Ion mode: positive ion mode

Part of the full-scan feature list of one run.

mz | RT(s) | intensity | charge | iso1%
165.997 | 912 | 7.6e1 | - | -
366.323 | 912 | 6.8e1 | - | -
407.343 | 912 | 6.5e1 | - | -
158.970 | 912 | 6.2e1 | - | -
381.210 | 912 | 4.9e1 | - | -
567.465 | 912 | 4.3e1 | - | -
185.996 | 912 | 4.2e1 | - | -
337.266 | 912 | 4.1e1 | - | -
487.515 | 912 | 3.9e1 | - | -
517.460 | 912 | 1.6e2 | - | -
471.477 | 912 | 1.6e2 | - | -
621.611 | 912 | 1.2e2 | - | -
457.463 | 912 | 1.1e2 | - | -
640.582 | 912 | 1.0e2 | - | -
645.618 | 912 | 9.0e1 | - | -
659.635 | 912 | 7.3e1 | - | -
500.525 | 912 | 7.2e1 | - | -
627.565 | 912 | 7.1e1 | - | -
514.545 | 912 | 6.9e1 | - | -
443.451 | 912 | 6.8e1 | - | -
655.593 | 912 | 6.6e1 | - | -
535.263 | 912 | 6.5e1 | - | -
663.665 | 912 | 6.2e1 | - | -
111.283 | 912 | 6.1e1 | - | -
612.650 | 912 | 4.8e1 | - | -
327.277 | 912 | 4.1e1 | - | -
514.447 | 913 | 1.6e2 | - | -
141.001 | 913 | 1.5e2 | - | -
500.430 | 913 | 1.3e2 | - | -
650.656 | 913 | 1.3e2 | - | -
112.523 | 913 | 1.3e2 | - | -
515.441 | 913 | 1.3e2 | - | -
446.377 | 913 | 1.1e2 | - | -
411.375 | 913 | 9.2e1 | - | -
473.391 | 913 | 8.1e1 | - | -
145.961 | 913 | 7.3e1 | - | -
395.346 | 913 | 5.2e1 | - | -
117.966 | 913 | 3.9e1 | - | -
465.427 | 913 | 1.8e2 | - | -
610.627 | 913 | 1.7e2 | - | -
